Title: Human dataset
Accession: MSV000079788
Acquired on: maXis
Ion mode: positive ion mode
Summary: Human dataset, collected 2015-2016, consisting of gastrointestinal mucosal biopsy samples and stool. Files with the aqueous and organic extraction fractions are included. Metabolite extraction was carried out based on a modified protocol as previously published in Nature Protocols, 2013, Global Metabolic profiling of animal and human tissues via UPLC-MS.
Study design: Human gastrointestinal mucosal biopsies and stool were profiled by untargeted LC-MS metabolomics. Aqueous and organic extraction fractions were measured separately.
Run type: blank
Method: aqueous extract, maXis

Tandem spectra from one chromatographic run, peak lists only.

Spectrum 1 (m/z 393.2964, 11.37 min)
> 116.972;175
> 127.012;112
> 139.104;110
> 140.004;110
> 149.024;999
> 185.010;266
> 189.005;196
> 201.045;108
> 207.069;112
> 393.297;271

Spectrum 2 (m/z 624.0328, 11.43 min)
> 393.970;38
> 413.973;31
> 455.984;33
> 475.993;38
> 477.989;52
> 540.006;156
> 541.004;27
> 558.015;59
> 622.028;999
> 624.032;33

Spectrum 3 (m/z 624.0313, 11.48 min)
> 331.952;20
> 393.968;37
> 415.970;23
> 455.983;26
> 475.993;44
> 477.987;46
> 540.003;115
> 558.015;48
> 622.026;999
> 624.028;27

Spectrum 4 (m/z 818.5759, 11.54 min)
> 184.068;532
> 265.255;185
> 339.288;203
> 352.276;238
> 369.328;143
> 630.539;140
> 631.557;297
> 632.558;238
> 633.568;999
> 634.567;280

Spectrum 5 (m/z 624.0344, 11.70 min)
> 393.970;52
> 413.978;30
> 415.970;30
> 475.991;44
> 477.987;62
> 540.005;151
> 558.014;31
> 622.028;999
> 624.036;29

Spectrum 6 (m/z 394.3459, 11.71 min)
> 115.062;153
> 115.966;144
> 134.096;449
> 149.025;227
> 150.027;157
> 174.055;165
> 189.003;158
> 245.068;148
> 314.165;160
> 394.349;999

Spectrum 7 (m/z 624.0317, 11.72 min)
> 351.960;28
> 393.969;37
> 413.975;37
> 455.986;32
> 477.990;48
> 540.005;118
> 541.005;24
> 558.017;44
> 622.028;999
> 624.030;32

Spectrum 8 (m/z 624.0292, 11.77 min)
> 331.950;25
> 393.966;35
> 413.973;34
> 455.984;42
> 475.989;32
> 477.985;96
> 540.002;149
> 558.010;59
> 622.023;999
> 624.031;24

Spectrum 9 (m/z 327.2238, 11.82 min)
> 145.954;162
> 192.870;227
> 210.875;198
> 215.889;292
> 225.132;160
> 225.878;162
> 233.896;194
> 235.885;181
> 325.213;324
> 327.224;999

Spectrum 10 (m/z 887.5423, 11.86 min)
> 93.068;249
> 155.003;315
> 203.174;230
> 283.015;997
> 341.298;698
> 342.301;309
> 605.535;370
> 627.518;999
> 628.515;596
> 629.532;675

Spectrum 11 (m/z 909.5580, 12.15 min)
> 184.075;134
> 283.023;999
> 284.024;163
> 286.993;143
> 341.308;182
> 586.175;136
> 629.562;158
> 630.580;155
> 651.523;150
> 909.552;566

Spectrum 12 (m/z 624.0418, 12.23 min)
> 331.958;29
> 393.975;44
> 413.979;30
> 476.001;42
> 477.997;48
> 540.014;154
> 541.014;31
> 558.023;58
> 622.039;999
> 624.043;47

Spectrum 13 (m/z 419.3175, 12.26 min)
> 118.887;129
> 129.074;145
> 146.979;141
> 149.023;999
> 151.028;137
> 175.006;137
> 215.071;115
> 260.211;110
> 270.962;139
> 373.200;117

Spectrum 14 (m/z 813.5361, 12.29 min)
> 133.097;253
> 184.073;534
> 207.999;999
> 337.272;295
> 341.304;376
> 605.543;298
> 627.528;403
> 629.542;744
> 630.549;487
> 631.558;414

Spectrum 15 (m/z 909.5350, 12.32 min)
> 133.099;210
> 184.075;217
> 260.922;170
> 283.016;999
> 284.020;175
> 341.303;183
> 342.306;210
> 627.525;292
> 650.506;166
> 909.536;310

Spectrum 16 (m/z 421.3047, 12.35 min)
> 121.102;130
> 149.022;184
> 158.990;189
> 174.987;139
> 184.985;148
> 305.252;128
> 309.183;166
> 311.125;159
> 365.239;395
> 421.306;999

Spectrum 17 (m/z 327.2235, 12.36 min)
> 147.116;75
> 185.126;80
> 203.875;82
> 210.880;109
> 217.879;117
> 233.891;107
> 234.898;92
> 238.875;91
> 285.273;77
> 327.224;999

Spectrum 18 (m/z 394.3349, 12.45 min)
> 118.974;53
> 123.116;49
> 134.092;338
> 149.017;93
> 167.039;49
> 169.007;47
> 213.011;47
> 305.097;51
> 322.242;144
> 394.333;999

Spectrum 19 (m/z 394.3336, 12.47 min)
> 134.092;256
> 135.093;30
> 149.019;12
> 152.989;11
> 164.989;11
> 322.243;74
> 323.248;59
> 324.250;28
> 349.225;22
> 394.334;999

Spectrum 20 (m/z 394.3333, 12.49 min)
> 118.874;7
> 134.092;167
> 135.098;21
> 149.015;15
> 281.209;8
> 282.210;8
> 322.241;60
> 323.249;50
> 324.255;7
> 394.334;999

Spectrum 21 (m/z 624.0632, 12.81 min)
> 331.968;24
> 393.989;47
> 413.997;28
> 456.010;29
> 476.016;40
> 478.011;68
> 540.031;142
> 558.041;63
> 622.059;999
> 624.061;35

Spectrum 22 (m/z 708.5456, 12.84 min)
> 439.223;417
> 495.289;974
> 496.297;256
> 551.353;603
> 552.357;341
> 607.419;999
> 608.424;609
> 609.418;192
> 663.485;721
> 664.487;403

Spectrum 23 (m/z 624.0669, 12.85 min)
> 393.991;35
> 415.992;20
> 456.011;48
> 476.019;29
> 478.012;48
> 540.034;134
> 541.036;23
> 558.044;47
> 622.061;999
> 624.065;21

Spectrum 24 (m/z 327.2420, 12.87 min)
> 114.094;115
> 117.073;96
> 161.095;101
> 165.163;105
> 181.036;96
> 222.868;95
> 243.897;211
> 259.155;95
> 325.220;153
> 327.241;999

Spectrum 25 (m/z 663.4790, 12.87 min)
> 249.842;131
> 439.224;310
> 495.286;999
> 496.289;298
> 497.291;197
> 551.349;491
> 552.351;215
> 607.411;429
> 608.418;404
> 663.483;323

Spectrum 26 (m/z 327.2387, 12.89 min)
> 100.961;80
> 108.091;95
> 128.109;74
> 189.920;171
> 215.891;128
> 220.873;210
> 235.899;96
> 261.902;101
> 325.219;149
> 327.239;999

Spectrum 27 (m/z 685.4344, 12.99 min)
> 117.092;93
> 190.899;158
> 191.100;94
> 201.061;91
> 233.193;116
> 360.858;116
> 388.102;99
> 416.042;99
> 683.430;155
> 685.433;999

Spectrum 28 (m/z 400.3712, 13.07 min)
> 159.080;71
> 173.134;73
> 201.035;101
> 220.187;81
> 239.054;83
> 244.777;73
> 246.208;78
> 291.001;74
> 341.881;75
> 400.371;999

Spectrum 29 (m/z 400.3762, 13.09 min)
> 95.089;139
> 100.968;123
> 161.141;104
> 163.054;97
> 172.141;90
> 186.975;89
> 221.201;94
> 262.227;103
> 287.259;92
> 400.378;999

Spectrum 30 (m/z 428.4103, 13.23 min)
> 139.013;85
> 143.966;87
> 165.101;90
> 167.048;82
> 187.174;93
> 247.225;103
> 263.177;88
> 377.005;91
> 426.395;143
> 428.414;999

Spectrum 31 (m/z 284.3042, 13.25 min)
> 115.971;921
> 157.106;438
> 192.880;999
> 202.878;691
> 210.891;460
> 215.898;438
> 220.876;780
> 228.903;594
> 233.910;583
> 284.304;427

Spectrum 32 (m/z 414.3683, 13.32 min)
> 116.059;94
> 119.084;184
> 121.017;82
> 122.104;77
> 127.110;76
> 208.911;83
> 227.916;93
> 323.819;84
> 395.291;119
> 414.369;999

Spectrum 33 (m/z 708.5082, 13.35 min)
> 495.265;829
> 496.274;283
> 551.327;999
> 552.329;420
> 553.345;160
> 607.389;714
> 608.387;646
> 609.400;193
> 663.452;749
> 664.458;364

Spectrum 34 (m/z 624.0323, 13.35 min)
> 351.960;26
> 393.968;38
> 415.971;31
> 455.986;39
> 475.993;31
> 477.988;45
> 540.007;128
> 558.017;33
> 622.029;999
> 624.031;37

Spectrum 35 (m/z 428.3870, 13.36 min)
> 105.072;126
> 206.158;113
> 233.120;108
> 233.227;101
> 330.104;133
> 331.297;100
> 335.344;98
> 425.368;126
> 426.364;211
> 428.388;999

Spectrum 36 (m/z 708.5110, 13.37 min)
> 439.204;220
> 495.265;999
> 496.269;307
> 551.327;612
> 552.330;324
> 607.390;760
> 608.394;339
> 663.454;576
> 664.458;458
> 706.476;173

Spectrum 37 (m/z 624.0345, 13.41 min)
> 393.972;51
> 413.979;29
> 415.972;35
> 455.986;39
> 475.997;34
> 477.990;75
> 540.008;163
> 558.015;43
> 622.031;999
> 624.036;31

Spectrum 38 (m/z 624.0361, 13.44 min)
> 393.969;24
> 413.976;20
> 455.988;28
> 475.995;36
> 477.991;60
> 540.007;138
> 541.009;27
> 558.016;57
> 622.031;999

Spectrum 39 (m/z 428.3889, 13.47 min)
> 125.062;94
> 135.119;186
> 197.920;91
> 253.860;94
> 292.794;89
> 299.051;85
> 367.379;122
> 402.321;83
> 426.376;96
> 428.389;999

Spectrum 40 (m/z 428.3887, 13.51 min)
> 147.120;39
> 174.988;45
> 185.017;37
> 190.904;47
> 258.183;43
> 307.177;39
> 325.327;41
> 421.849;47
> 426.368;45
> 428.388;999

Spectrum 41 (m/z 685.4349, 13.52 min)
> 262.912;100
> 263.890;72
> 308.799;85
> 321.253;70
> 327.215;93
> 343.220;73
> 445.076;69
> 683.426;95
> 683.565;81
> 685.435;999

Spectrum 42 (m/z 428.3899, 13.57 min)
> 134.059;73
> 150.100;73
> 151.968;68
> 187.826;67
> 222.071;72
> 282.940;74
> 333.077;75
> 340.192;69
> 425.363;78
> 428.392;999

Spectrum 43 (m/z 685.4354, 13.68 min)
> 204.967;90
> 284.828;98
> 289.179;102
> 399.204;92
> 433.059;94
> 435.138;115
> 440.127;92
> 683.420;109
> 683.537;113
> 685.431;999

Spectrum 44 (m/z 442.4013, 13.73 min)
> 114.090;164
> 167.108;159
> 174.115;161
> 178.988;169
> 199.075;208
> 241.260;154
> 282.094;176
> 329.317;188
> 353.675;320
> 442.404;999

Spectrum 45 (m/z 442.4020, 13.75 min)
> 198.983;119
> 244.108;115
> 246.184;132
> 248.103;117
> 269.184;117
> 274.095;115
> 352.681;222
> 353.186;169
> 384.114;132
> 442.402;999

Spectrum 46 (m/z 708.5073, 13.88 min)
> 439.200;247
> 495.263;951
> 496.263;406
> 551.321;808
> 552.325;421
> 607.382;999
> 608.389;632
> 663.445;839
> 664.452;572
> 665.452;145

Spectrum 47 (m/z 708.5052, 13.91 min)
> 439.199;120
> 495.260;871
> 496.264;148
> 551.324;608
> 552.329;318
> 607.384;999
> 608.389;291
> 609.403;123
> 663.453;571
> 664.453;260

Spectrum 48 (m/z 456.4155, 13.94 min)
> 255.054;103
> 299.162;108
> 347.127;83
> 355.228;78
> 367.931;83
> 371.313;108
> 394.769;78
> 401.185;86
> 418.213;99
> 456.416;999

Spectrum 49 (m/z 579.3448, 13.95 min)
> 172.111;129
> 239.074;104
> 248.158;124
> 261.226;113
> 343.209;140
> 345.233;100
> 349.245;104
> 396.125;115
> 533.226;109
> 579.345;999

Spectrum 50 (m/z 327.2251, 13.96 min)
> 115.964;114
> 210.878;100
> 228.894;102
> 233.894;152
> 235.892;159
> 245.878;104
> 246.878;92
> 251.910;115
> 325.208;192
> 327.225;999

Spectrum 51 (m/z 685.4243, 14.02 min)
> 180.876;58
> 221.000;87
> 258.889;58
> 309.203;68
> 341.391;55
> 347.070;55
> 589.368;55
> 639.627;59
> 683.428;83
> 685.425;999

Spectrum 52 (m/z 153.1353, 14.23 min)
> 63.059;73
> 98.082;94
> 99.083;99
> 111.091;160
> 112.096;73
> 122.943;66
> 125.104;99
> 135.091;120
> 137.102;78
> 153.135;999

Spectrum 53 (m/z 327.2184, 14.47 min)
> 115.960;149
> 118.967;192
> 192.870;279
> 212.873;178
> 216.144;127
> 220.863;163
> 240.865;149
> 253.898;134
> 325.201;168
> 327.217;999

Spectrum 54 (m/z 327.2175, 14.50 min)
> 192.870;112
> 202.868;111
> 215.884;190
> 217.878;115
> 230.859;152
> 233.893;124
> 256.878;119
> 261.884;197
> 325.199;339
> 327.216;999

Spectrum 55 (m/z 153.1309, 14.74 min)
> 92.048;46
> 96.076;168
> 98.078;80
> 111.086;77
> 112.091;46
> 122.082;60
> 124.093;64
> 125.098;161
> 126.959;73
> 153.130;999

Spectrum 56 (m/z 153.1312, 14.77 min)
> 96.076;75
> 109.073;126
> 111.060;61
> 111.086;92
> 124.092;70
> 125.099;129
> 136.103;65
> 137.116;83
> 138.109;107
> 153.131;999

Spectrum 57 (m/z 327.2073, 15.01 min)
> 192.863;145
> 215.872;198
> 220.855;182
> 230.848;165
> 233.885;448
> 234.884;151
> 243.868;170
> 245.860;153
> 325.198;241
> 327.208;999

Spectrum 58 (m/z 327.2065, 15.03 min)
> 215.875;194
> 216.875;120
> 217.876;101
> 220.853;157
> 222.853;145
> 233.887;223
> 239.146;109
> 245.864;154
> 325.192;252
> 327.207;999

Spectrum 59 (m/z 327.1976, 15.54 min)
> 192.853;168
> 192.890;118
> 210.860;120
> 217.863;212
> 235.881;118
> 238.857;137
> 239.122;142
> 243.869;129
> 325.181;177
> 327.197;999

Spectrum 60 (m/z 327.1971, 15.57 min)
> 158.947;81
> 181.156;87
> 202.851;129
> 215.870;142
> 235.877;87
> 238.855;106
> 251.882;94
> 259.145;90
> 325.181;84
> 327.199;999

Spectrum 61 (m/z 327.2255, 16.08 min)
> 116.972;132
> 210.888;159
> 215.890;222
> 217.876;129
> 220.865;129
> 230.862;162
> 233.904;194
> 238.882;162
> 325.210;236
> 327.224;999

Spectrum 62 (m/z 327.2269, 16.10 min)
> 126.964;112
> 137.078;103
> 217.888;165
> 220.863;173
> 233.902;139
> 239.158;113
> 312.212;97
> 325.183;125
> 325.220;263
> 327.227;999

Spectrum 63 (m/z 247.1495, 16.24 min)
> 107.053;95
> 124.078;999
> 125.081;74
> 148.076;388
> 149.078;43
> 165.102;123
> 189.100;37
> 230.123;31

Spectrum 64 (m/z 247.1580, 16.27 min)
> 107.056;138
> 108.057;30
> 124.083;999
> 125.084;70
> 148.081;463
> 149.086;27
> 165.108;113
> 166.109;27
> 189.107;75
> 230.127;21

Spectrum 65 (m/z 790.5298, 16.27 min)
> 109.099;67
> 265.242;62
> 267.257;58
> 339.276;98
> 341.290;106
> 352.271;57
> 603.513;100
> 605.528;999
> 606.532;446
> 607.532;108

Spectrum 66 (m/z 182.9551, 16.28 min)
> 96.935;94
> 97.966;150
> 98.065;84
> 98.958;644
> 99.932;141
> 116.968;999
> 126.962;420
> 132.951;86
> 142.028;86
> 168.065;114

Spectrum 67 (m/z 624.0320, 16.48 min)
> 393.972;31
> 415.973;26
> 455.988;31
> 475.995;28
> 477.988;51
> 540.004;144
> 558.016;61
> 622.029;999
> 624.032;24

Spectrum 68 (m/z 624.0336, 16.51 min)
> 393.969;31
> 415.972;21
> 455.987;43
> 475.991;33
> 477.989;59
> 540.006;150
> 541.009;20
> 558.016;42
> 622.029;999
> 624.033;22

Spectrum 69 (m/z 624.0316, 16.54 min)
> 393.970;29
> 415.971;21
> 455.988;32
> 475.993;32
> 477.989;62
> 540.004;128
> 541.007;23
> 558.015;42
> 622.029;999
> 624.033;25

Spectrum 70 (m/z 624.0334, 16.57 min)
> 393.969;29
> 413.975;25
> 415.972;24
> 455.988;23
> 475.992;28
> 477.989;58
> 540.005;129
> 558.017;37
> 622.029;999
> 624.033;25

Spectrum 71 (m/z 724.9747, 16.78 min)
> 582.016;149
> 602.006;126
> 681.951;240
> 683.956;150
> 701.958;999
> 702.957;137
> 703.959;424
> 704.963;134
> 711.958;212
> 713.954;137

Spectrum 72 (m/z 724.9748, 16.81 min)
> 582.013;288
> 585.420;168
> 681.953;251
> 683.946;243
> 701.958;999
> 702.959;209
> 703.957;564
> 711.965;291
> 713.952;189
> 724.979;170

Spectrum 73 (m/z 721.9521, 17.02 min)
> 140.998;139
> 253.772;132
> 318.781;143
> 363.784;167
> 602.016;169
> 617.955;197
> 681.953;175
> 683.943;334
> 701.961;999
> 711.957;143
